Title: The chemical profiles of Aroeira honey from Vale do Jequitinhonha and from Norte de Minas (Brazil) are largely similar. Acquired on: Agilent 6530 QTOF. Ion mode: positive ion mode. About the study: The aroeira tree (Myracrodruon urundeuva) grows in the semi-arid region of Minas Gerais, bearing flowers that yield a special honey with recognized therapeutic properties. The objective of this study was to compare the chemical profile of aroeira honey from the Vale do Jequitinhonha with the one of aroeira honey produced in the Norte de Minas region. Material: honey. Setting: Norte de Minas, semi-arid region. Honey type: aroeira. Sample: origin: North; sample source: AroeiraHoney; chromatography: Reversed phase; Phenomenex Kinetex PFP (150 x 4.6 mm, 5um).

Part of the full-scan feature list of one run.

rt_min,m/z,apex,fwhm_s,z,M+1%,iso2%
7.96,332.020,1.5e3,4,-,-,-
7.97,107.049,3.6e3,4,-,-,-
7.97,149.057,2.6e3,12,-,-,-
7.97,119.048,2.3e3,5,-,-,-
7.97,117.058,1.9e3,4,-,-,-
7.97,501.159,1.6e3,4,-,-,-
7.97,147.046,1.3e3,4,-,-,-
7.97,389.178,9.7e2,4,-,-,-
7.98,349.139,2.4e3,8,-,-,-
7.98,218.078,2.4e3,4,-,-,-
7.98,365.105,2.1e3,5,-,-,-
7.98,243.121,1.0e3,10,-,-,-
7.98,122.035,9.7e2,4,-,-,-
7.98,275.111,9.6e2,9,-,-,-
7.99,337.140,4.0e3,19,-,-,-
7.99,305.152,1.5e3,3,-,-,-
7.99,126.969,1.2e3,7,-,-,-
7.99,116.071,1.1e3,6,-,-,-
8.00,310.129,2.2e3,11,-,-,-
8.00,323.161,1.9e3,5,-,-,-
8.00,160.112,1.7e3,6,-,-,-
8.00,135.044,1.5e3,11,-,-,-
8.01,338.149,1.5e3,5,-,-,-
8.01,194.117,1.0e3,11,-,-,-
8.01,115.931,1.0e3,4,-,-,-
8.02,289.090,1.7e3,18,-,-,-
8.02,365.101,1.4e3,3,-,-,-
8.02,441.803,1.4e3,55,-,-,-
8.02,302.196,1.3e3,3,-,-,-
8.02,127.037,1.3e3,3,-,-,-
8.02,228.100,1.3e3,4,-,-,-
8.02,314.161,9.7e2,7,-,-,-
8.04,228.104,1.3e3,3,-,-,-
8.04,144.104,1.1e3,13,-,-,-
8.04,414.267,1.0e3,13,-,-,-
8.04,281.104,9.8e2,4,-,-,-
8.05,309.098,3.5e3,8,-,-,-
8.05,258.076,2.4e3,4,-,-,-
8.05,231.120,2.4e3,18,-,-,-
8.05,243.940,1.3e3,8,-,-,-
8.05,122.068,1.2e3,5,-,-,-
8.05,383.074,1.1e3,5,-,-,-
8.05,303.146,1.0e3,10,-,-,-
8.06,414.272,1.1e3,13,-,-,-
8.06,529.201,4.2e3,10,1,35,-
8.07,295.127,1.6e3,5,-,-,-
8.07,149.060,1.5e3,4,-,-,-
8.08,238.108,1.5e3,5,-,-,-
8.08,296.148,9.9e2,12,-,-,-
8.09,389.177,3.9e3,4,-,-,-
8.09,329.172,1.8e3,19,-,-,-
8.09,127.039,1.4e3,14,-,-,-
8.09,105.034,1.0e3,8,-,-,-
8.09,124.039,1.0e3,8,-,-,-
8.09,174.149,9.6e2,7,-,-,-
8.10,132.081,3.3e3,6,-,-,-
8.10,178.086,3.1e3,4,-,-,-
8.11,368.103,1.7e3,9,-,-,-
8.11,150.114,1.3e3,8,-,-,-
8.11,140.958,1.2e3,12,-,-,-
8.11,223.063,1.1e3,9,-,-,-
8.11,132.045,3.9e3,4,-,-,-
8.11,128.950,2.0e3,8,-,-,-
8.11,297.240,1.8e3,6,-,-,-
8.11,303.142,1.4e3,4,-,-,-
8.11,390.181,1.3e3,8,-,-,-
8.11,113.059,1.1e3,6,-,-,-
8.12,242.092,3.2e3,3,-,-,-
8.12,315.153,1.2e3,3,-,-,-
8.12,104.051,1.1e3,7,-,-,-
8.13,162.112,1.1e3,11,-,-,-
8.14,204.065,1.3e3,2,-,-,-
8.15,257.092,3.2e3,5,1,24,-
8.15,356.133,2.0e3,4,-,-,-
8.15,273.123,1.2e3,5,-,-,-
8.15,485.217,9.9e2,3,-,-,-
8.16,266.139,2.3e3,5,-,-,-
8.16,320.185,2.2e3,4,-,-,-
8.16,365.106,1.2e3,12,-,-,-
8.16,123.100,1.2e3,12,-,-,-
8.17,135.081,3.2e3,5,-,-,-
8.17,165.055,1.5e3,5,-,-,-
8.17,141.958,1.3e3,5,-,-,-
8.17,327.134,2.9e3,4,1,31,-
8.17,201.103,2.9e3,4,-,-,-
8.17,137.965,1.5e3,11,-,-,-
8.17,265.025,1.3e3,11,-,-,-
8.17,122.055,1.0e3,6,-,-,-
8.18,134.895,1.2e3,8,-,-,-
8.19,565.274,9.7e2,4,-,-,-
8.20,217.108,1.5e3,5,-,-,-
8.20,153.138,1.5e3,18,-,-,-
8.21,371.168,3.8e3,6,1,17,-
8.21,158.061,1.0e3,6,-,-,-
8.22,188.072,2.4e3,2,-,-,-
8.22,451.172,2.1e3,5,1,28,-
8.22,347.121,1.8e3,9,-,-,-
8.22,338.159,1.1e3,8,-,-,-
8.22,129.102,1.4e3,6,-,-,-
8.23,225.110,3.0e3,6,-,-,-
8.23,233.135,9.6e2,5,-,-,-
8.24,334.105,1.3e3,7,-,-,-
8.24,227.125,1.3e3,5,-,-,-
8.24,175.921,1.0e3,10,-,-,-
8.25,331.129,2.4e3,13,-,-,-
8.25,218.066,1.3e3,3,-,-,-
8.25,150.114,1.1e3,5,-,-,-
8.25,143.071,1.0e3,7,-,-,-
8.26,321.144,2.8e3,8,1,33,-
8.26,276.123,2.2e3,9,-,-,-
8.26,373.185,1.1e3,5,-,-,-
8.27,211.086,1.7e3,5,-,-,-
8.28,188.070,3.7e3,7,-,-,-
8.28,303.137,2.4e3,11,-,-,-
8.28,332.117,2.3e3,4,-,-,-
8.28,218.068,1.3e3,5,-,-,-
8.28,145.085,1.1e3,8,-,-,-
8.28,122.051,1.1e3,9,-,-,-
8.28,398.182,1.0e3,12,-,-,-
8.28,146.060,3.5e3,4,-,-,-
8.28,133.927,1.9e3,100,-,-,-
8.28,180.065,1.4e3,3,-,-,-
8.28,132.081,1.2e3,8,-,-,-
8.28,257.130,1.1e3,7,-,-,-
8.28,205.094,1.0e3,7,-,-,-
8.28,249.124,9.8e2,4,-,-,-
8.29,190.123,2.5e3,7,-,-,-
8.29,135.044,2.5e3,4,-,-,-
8.29,149.063,1.7e3,4,-,-,-
8.29,257.187,1.7e3,4,-,-,-
8.29,391.285,1.4e3,30,-,-,-
8.30,236.128,1.5e3,4,-,-,-
8.30,158.096,1.4e3,7,-,-,-
8.30,290.116,1.3e3,5,-,-,-
8.30,311.141,1.1e3,13,-,-,-
8.30,275.108,1.0e3,16,-,-,-
8.31,138.963,1.4e3,9,-,-,-
8.32,259.082,1.4e3,7,-,-,-
8.32,140.955,1.3e3,25,-,-,-
8.33,371.171,1.6e3,4,-,-,-
8.33,134.892,1.5e3,17,-,-,-
8.33,175.918,9.8e2,8,-,-,-
8.33,353.303,9.8e2,31,-,-,-
8.33,351.090,9.7e2,3,-,-,-
8.34,216.981,1.1e3,14,-,-,-
8.34,272.187,1.1e3,7,-,-,-
8.35,207.033,1.4e3,20,-,-,-
8.35,170.996,1.2e3,46,-,-,-
8.36,274.106,1.1e3,3,-,-,-
8.36,347.083,1.0e3,14,-,-,-
8.37,267.120,2.0e3,3,-,-,-
8.37,315.156,1.8e3,27,-,-,-
8.37,185.108,1.3e3,11,-,-,-
8.38,304.131,2.8e3,5,-,-,-
8.38,156.077,1.5e3,7,-,-,-
8.38,217.107,1.9e3,17,-,-,-
8.38,463.172,1.9e3,7,1,32,-
8.38,405.164,1.2e3,5,-,-,-
8.38,231.119,1.1e3,3,-,-,-
8.38,111.045,1.0e3,23,-,-,-
8.38,201.124,1.0e3,11,-,-,-
8.40,255.268,1.3e3,22,-,-,-
8.40,199.088,1.2e3,5,-,-,-
8.40,137.964,1.2e3,13,-,-,-
8.41,355.186,2.1e3,4,-,-,-
8.41,289.093,1.4e3,5,-,-,-
8.42,321.123,3.2e3,4,1,21,-
8.42,273.184,1.1e3,28,-,-,-
8.43,349.098,1.1e3,4,-,-,-
8.43,231.121,9.9e2,4,-,-,-
8.43,357.104,9.6e2,4,-,-,-
8.44,283.175,2.9e3,5,-,-,-
8.44,347.124,2.1e3,3,-,-,-
8.44,109.067,1.5e3,12,-,-,-
8.44,509.179,1.3e3,4,-,-,-
8.44,105.034,1.1e3,29,-,-,-
8.44,223.065,1.0e3,15,-,-,-
8.44,127.036,9.6e2,3,-,-,-
8.44,128.951,1.8e3,41,-,-,-
8.45,225.108,1.6e3,9,-,-,-
8.45,234.151,1.3e3,6,-,-,-
8.45,122.969,1.1e3,10,-,-,-
8.45,194.117,1.1e3,7,-,-,-
8.45,227.176,1.0e3,15,-,-,-
8.46,499.143,1.6e3,4,-,-,-
8.46,127.074,1.2e3,13,-,-,-
8.46,507.265,1.2e3,4,-,-,-
8.47,265.023,1.2e3,15,-,-,-
8.47,376.099,1.2e3,4,-,-,-
8.47,133.102,9.7e2,6,-,-,-
8.48,211.087,1.6e3,5,-,-,-
8.48,158.060,1.1e3,9,-,-,-
8.49,329.172,1.8e3,11,-,-,-
8.49,382.147,1.6e3,16,-,-,-
8.49,122.054,1.2e3,5,-,-,-
8.49,116.070,1.0e3,7,-,-,-
8.49,149.058,1.9e3,12,-,-,-
8.49,287.111,1.5e3,6,-,-,-
8.50,241.943,2.3e3,9,-,-,-
8.51,150.113,1.5e3,15,-,-,-
